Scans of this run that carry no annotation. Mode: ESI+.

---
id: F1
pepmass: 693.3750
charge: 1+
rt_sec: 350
mz: [693.3760,155.0680,171.0627,127.0366,83.0109,111.0417,243.1206,112.0498,77.0396,259.1163,142.0600,199.0945,215.0906,238.1927]
intensity: [100,17,14,14,10,7,6,4,4,3,3,3,2,2]

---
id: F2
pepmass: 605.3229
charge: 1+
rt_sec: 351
mz: [605.3231,83.0107,218.9994,127.0368,171.0627,303.3295,413.1851,485.2277,142.0599,218.9739,428.2121,111.0423,311.0485]
intensity: [100,13,12,8,7,5,5,5,5,5,5,4,3]

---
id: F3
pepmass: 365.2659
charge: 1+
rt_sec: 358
mz: [365.2657,83.0107,305.2431,218.2226,218.1958,303.3284,309.1955,129.9872,173.0435]
intensity: [100,17,12,10,6,5,3,2,2]

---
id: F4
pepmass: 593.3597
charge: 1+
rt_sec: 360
mz: [363.1714,307.1090,251.0466,419.2341,57.0705,83.0496]
intensity: [100,64,63,25,15,4]

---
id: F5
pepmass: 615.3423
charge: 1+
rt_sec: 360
mz: [615.3350,497.2812,441.2156,479.2844,363.1869,138.8695]
intensity: [100,36,12,6,5,5]

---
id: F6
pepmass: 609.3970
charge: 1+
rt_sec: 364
mz: [609.3962,310.2822,309.2804,283.2635,74.0970,309.3154,368.0217,433.6795,594.7011,75.9229]
intensity: [100,19,14,6,4,3,3,3,3,3]

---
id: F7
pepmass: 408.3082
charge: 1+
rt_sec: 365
mz: [81.0190,94.0268,250.1777,178.1206,150.0888,108.0423,164.1049,206.1517,136.0731,192.1356,266.1723,221.1753,122.0575]
intensity: [100,41,33,14,12,11,10,10,9,8,5,5,4]

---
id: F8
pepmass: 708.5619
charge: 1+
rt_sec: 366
mz: [74.0970,495.2653,57.0706,439.2038,551.3311,219.8662,383.1389,607.3862,327.0767,309.2788]
intensity: [100,18,13,13,11,7,7,7,5,4]

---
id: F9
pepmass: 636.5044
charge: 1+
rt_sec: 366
mz: [309.2785,74.0971,89.0603,303.3206,133.0852,309.3165,69.0706,310.2796,213.8928,618.2654,418.6717,128.0914,612.5644,516.6848]
intensity: [100,15,15,10,8,8,8,6,5,5,5,5,5,4]

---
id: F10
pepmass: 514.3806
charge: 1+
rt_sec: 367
mz: [385.2297,74.0970,441.2909,219.0858,329.1651,57.0705,303.3160,253.1342]
intensity: [100,89,52,17,15,13,4,4]

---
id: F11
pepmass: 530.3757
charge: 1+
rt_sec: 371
mz: [74.0970,401.2234,345.1609,57.0705,457.2852,289.0986]
intensity: [100,32,14,11,8,4]

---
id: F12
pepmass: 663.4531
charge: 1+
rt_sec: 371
mz: [495.2658,439.2033,383.1407,327.0778,551.3279,57.0706,607.3887,251.0478,383.0897,495.3498]
intensity: [100,63,54,43,36,25,8,5,5,4]

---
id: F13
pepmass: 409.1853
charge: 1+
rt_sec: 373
mz: [116.0533,57.0706,172.1151,219.0923,59.9908,204.0872,55.0550,69.9722,174.9829]
intensity: [100,81,74,55,40,16,14,12,11]

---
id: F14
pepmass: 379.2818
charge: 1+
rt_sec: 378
mz: [267.1559,303.3283,234.0598,162.9350]
intensity: [100,53,39,33]

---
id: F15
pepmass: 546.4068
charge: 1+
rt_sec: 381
mz: [74.0970,361.1922,57.0705,417.2560,305.1296,218.0642]
intensity: [100,17,12,8,7,6]

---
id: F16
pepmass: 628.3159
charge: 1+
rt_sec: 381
mz: [497.2786,441.2160,218.8915,218.9176,78.9474,305.1050,51.0326,275.7703]
intensity: [100,19,14,14,5,5,5,5]

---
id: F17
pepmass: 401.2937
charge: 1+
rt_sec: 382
mz: [74.0970,303.3298,183.1640,211.1980,138.9840,98.9621,82.0723,93.9595]
intensity: [100,13,10,6,5,5,5,5]

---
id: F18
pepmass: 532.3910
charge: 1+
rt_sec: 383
mz: [74.0970,57.0706,303.3242]
intensity: [100,11,4]

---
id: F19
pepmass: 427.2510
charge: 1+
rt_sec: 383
mz: [229.0015,214.9856,427.2507,213.0065,247.0120,232.9960,281.0688,197.0112,265.0747,297.0625,198.9907,303.3368,295.0842,248.9909]
intensity: [100,67,63,42,40,31,28,25,25,19,18,15,13,13]

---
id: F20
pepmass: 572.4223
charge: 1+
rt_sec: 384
mz: [74.0969,443.2703,387.2081,57.0705,499.3338,331.1453]
intensity: [100,31,16,13,8,8]

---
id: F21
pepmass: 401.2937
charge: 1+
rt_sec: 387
mz: [74.0970,218.2158,183.1626,303.3133,303.3468,382.9611,57.9542,263.3003,71.8810,107.0274]
intensity: [100,31,17,7,7,4,4,4,4,4]

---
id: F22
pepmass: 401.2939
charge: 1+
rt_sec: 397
mz: [74.0970,183.1626,303.3279]
intensity: [100,15,6]

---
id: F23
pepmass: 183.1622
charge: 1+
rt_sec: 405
mz: [74.0970,113.9642,131.9737,57.0707,72.9373,107.1239,159.9686]
intensity: [100,31,18,7,6,6,6]

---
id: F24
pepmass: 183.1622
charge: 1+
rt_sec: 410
mz: [74.0970,113.9636,131.9741,57.0706,159.9686,79.9710,64.0788,54.9855,71.9378]
intensity: [100,29,27,11,8,7,6,6,6]

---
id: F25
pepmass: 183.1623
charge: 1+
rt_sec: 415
mz: [74.0970,113.9637,131.9741,57.0706,159.9692,91.0803]
intensity: [100,23,21,10,9,6]

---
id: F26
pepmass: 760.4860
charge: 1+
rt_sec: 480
mz: [760.4858,167.9795,124.9377,219.2098,185.9903,413.2036,478.2289,435.1877,327.2260,463.2183,506.2583,176.9917,441.2346,717.4383]
intensity: [100,54,35,21,20,18,17,13,13,11,9,9,8,8]

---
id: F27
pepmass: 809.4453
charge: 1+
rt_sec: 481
mz: [809.4437,583.2520,553.2045,329.0274,270.9856,301.2120,288.9965,271.1650,198.9644,89.9361,371.1630,90.9769]
intensity: [100,59,41,31,24,7,7,6,5,5,3,3]

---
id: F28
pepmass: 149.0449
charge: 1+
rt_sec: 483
mz: [91.0576,149.0443,73.0471,121.0278,56.0374]
intensity: [100,43,41,39,25]

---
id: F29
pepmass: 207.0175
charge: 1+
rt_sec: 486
mz: [115.9643,133.9747,184.0016,116.9720,156.9906,165.1132]
intensity: [100,50,14,8,5,4]

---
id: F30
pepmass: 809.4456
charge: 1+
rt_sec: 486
mz: [809.4467,583.2527,553.2054,329.0280,219.0984,270.9851,219.0726,271.1644,303.3380,315.3638,97.1138,222.0143,218.9216]
intensity: [100,53,34,28,20,16,14,8,7,7,6,6,6]

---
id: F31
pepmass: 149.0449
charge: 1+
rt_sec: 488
mz: [91.0581,149.0449,93.0371,121.0285,73.0474,80.9763]
intensity: [100,62,53,48,43,22]

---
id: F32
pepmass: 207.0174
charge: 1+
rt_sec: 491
mz: [115.9642,133.9746,184.0014,116.9721,165.1132,156.9909]
intensity: [100,55,13,10,5,4]

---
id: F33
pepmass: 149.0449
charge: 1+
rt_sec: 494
mz: [91.0577,149.0447,93.0370,73.0473,121.0288,75.0267,65.0391,126.9433]
intensity: [100,62,54,54,31,28,21,16]

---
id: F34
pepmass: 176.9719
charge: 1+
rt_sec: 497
mz: [149.0120,154.0287,167.0225,56.9654,59.0498,153.9371,131.0016,100.9910,159.1167,128.9505,98.9755,135.9259,119.0013,58.0658]
intensity: [100,59,31,27,22,18,14,8,8,8,7,7,6,6]

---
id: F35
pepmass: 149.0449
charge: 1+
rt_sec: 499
mz: [91.0577,73.0473,149.0448,93.0370,121.0285,75.0267,115.9702,74.0969,121.9658]
intensity: [100,58,51,38,29,24,16,16,13]

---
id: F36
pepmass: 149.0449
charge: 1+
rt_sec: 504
mz: [91.0579,149.0442,73.0472,93.0367,75.0265,115.9701,121.0285,107.9059,72.9376,138.9859]
intensity: [100,50,40,32,26,26,24,18,16,15]

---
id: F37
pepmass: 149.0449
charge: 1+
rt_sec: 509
mz: [91.0579,149.0450,93.0370,73.0473,115.9700,138.9863,107.9057,75.0266,121.0287,131.9747,116.9657,125.9158]
intensity: [100,59,49,47,39,34,23,23,20,17,15,14]

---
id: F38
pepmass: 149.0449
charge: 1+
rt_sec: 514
mz: [91.0578,149.0447,73.0474,115.9702,93.0370,75.0267,121.0285,79.9497,107.9060,138.9861,143.9259,65.0242]
intensity: [100,50,41,38,37,29,24,19,15,15,13,11]

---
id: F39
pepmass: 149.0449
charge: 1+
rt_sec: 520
mz: [91.0578,73.0474,93.0369,149.0447,115.9698,75.0265,121.0283,116.9660,138.9853]
intensity: [100,48,40,38,30,25,24,16,10]

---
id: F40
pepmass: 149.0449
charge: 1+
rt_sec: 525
mz: [91.0579,149.0443,93.0368,73.0472,115.9702,138.9857,121.0282,75.0267]
intensity: [100,70,51,44,41,26,24,21]

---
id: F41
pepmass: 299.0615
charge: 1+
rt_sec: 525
mz: [299.0618,285.0277,283.0311,220.8176,266.9973,95.9455,220.7887]
intensity: [100,19,19,9,8,5,5]

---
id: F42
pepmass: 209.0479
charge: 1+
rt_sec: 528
mz: [203.9382,185.9280,135.0233,173.0389,123.0237,186.9355,161.0380,55.9914,71.9149]
intensity: [100,25,23,11,9,6,6,6,6]

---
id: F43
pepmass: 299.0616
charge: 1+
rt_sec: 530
mz: [299.0612,285.0292,283.0301,223.0903,223.0701,266.9990,91.0573,268.9969,103.9860,121.8489,233.0959,139.1791,67.9063]
intensity: [100,30,21,8,8,7,7,6,6,6,5,5,5]

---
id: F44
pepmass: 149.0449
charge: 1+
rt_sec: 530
mz: [91.0579,149.0455,73.0473,93.0368,115.9701,121.0283,75.0267,138.9866,121.0383,107.9063,61.0368]
intensity: [100,68,55,54,43,36,35,22,15,15,12]

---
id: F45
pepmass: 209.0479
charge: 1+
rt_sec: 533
mz: [203.9385,135.0236,123.0234,185.9274,153.0341,173.0389,61.0326]
intensity: [100,33,20,19,13,9,7]

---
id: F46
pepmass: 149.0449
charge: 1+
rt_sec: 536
mz: [91.0578,149.0447,93.0375,73.0472,115.9700,75.0266,121.0284,143.9273,102.9798]
intensity: [100,78,52,45,36,33,27,15,11]

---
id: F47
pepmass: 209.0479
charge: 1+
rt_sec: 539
mz: [203.9385,135.0233,123.0234,153.0336,185.9274,173.0385,113.0634]
intensity: [100,43,26,21,20,17,7]

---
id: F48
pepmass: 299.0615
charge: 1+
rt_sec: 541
mz: [299.0612,285.0272,283.0296,223.0787,91.0577,117.1531,55.9219,59.0435]
intensity: [100,24,20,13,12,5,4,4]

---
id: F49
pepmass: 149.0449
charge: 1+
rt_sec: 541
mz: [91.0579,149.0449,73.0473,93.0368,115.9702,75.0266,121.0286]
intensity: [100,77,59,43,36,27,25]

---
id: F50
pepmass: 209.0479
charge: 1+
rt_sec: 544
mz: [203.9385,135.0234,123.0236,173.0389,185.9279,153.0333,191.0497,133.0081,79.0832,78.9941,57.9421,121.0667]
intensity: [100,68,30,26,22,15,13,10,10,10,10,9]

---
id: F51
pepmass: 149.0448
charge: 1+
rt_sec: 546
mz: [91.0579,149.0448,93.0368,73.0472,115.9701,75.0267,121.0288,107.9058,68.9804,67.9754]
intensity: [100,67,45,40,32,26,24,13,10,9]

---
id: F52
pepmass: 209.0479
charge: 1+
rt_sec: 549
mz: [203.9384,135.0233,123.0233,153.0337,185.9271,173.0379,191.0493,52.0314]
intensity: [100,81,40,24,21,21,11,8]

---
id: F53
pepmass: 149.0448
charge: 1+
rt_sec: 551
mz: [91.0578,149.0449,93.0371,73.0473,121.0283,75.0267,115.9700,56.9898,79.9494,97.0070]
intensity: [100,61,56,41,26,24,14,10,9,8]

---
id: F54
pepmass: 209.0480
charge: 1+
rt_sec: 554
mz: [203.9386,135.0231,123.0231,153.0337,173.0395,185.9271,143.9648,153.8355,72.9660]
intensity: [100,82,59,30,30,21,15,12,11]

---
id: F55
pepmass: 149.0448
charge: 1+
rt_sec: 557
mz: [91.0578,149.0452,93.0367,73.0472,115.9702,75.0267,121.0286,131.0315,65.0393]
intensity: [100,69,56,41,30,29,25,16,10]

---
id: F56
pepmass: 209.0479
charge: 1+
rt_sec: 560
mz: [203.9383,135.0232,123.0233,173.0380,153.0335,185.9283,161.0387,133.0078,178.1208]
intensity: [100,77,49,34,28,25,14,14,10]

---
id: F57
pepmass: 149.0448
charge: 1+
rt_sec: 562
mz: [91.0578,149.0453,93.0371,73.0473,115.9702,75.0267,121.0285,72.9379,131.0327,72.9930]
intensity: [100,52,39,36,30,28,19,11,9,9]

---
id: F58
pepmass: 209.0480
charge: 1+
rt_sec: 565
mz: [203.9380,135.0233,123.0233,153.0339,173.0391,185.9280,149.0397,161.0391,53.9308]
intensity: [100,91,48,39,23,18,16,14,10]

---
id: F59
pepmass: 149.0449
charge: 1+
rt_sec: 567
mz: [91.0579,149.0450,93.0370,73.0475,75.0265,115.9703,121.0287,131.0330,138.9857,77.0551,60.0382]
intensity: [100,73,55,50,37,27,21,15,10,9,9]

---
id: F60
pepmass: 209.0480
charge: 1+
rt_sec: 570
mz: [135.0234,203.9386,123.0233,153.0333,173.0392,161.0377,185.9277,128.9156,203.8714,149.9046]
intensity: [100,93,59,38,32,22,17,15,14,13]

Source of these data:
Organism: Escherichia coli
Instrument: Q Exactive HF
Preparation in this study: Cell extract incubated 2 h with E. coli CutA, precipitated/extracted with ethyl acetate, dried, resuspended in 50% MeOH; LC-MS on Q Exactive HF.
Extract: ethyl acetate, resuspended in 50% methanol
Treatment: no protein control
Material: cell extract
Genotype: wild type
Strain: BW25113
Dataset: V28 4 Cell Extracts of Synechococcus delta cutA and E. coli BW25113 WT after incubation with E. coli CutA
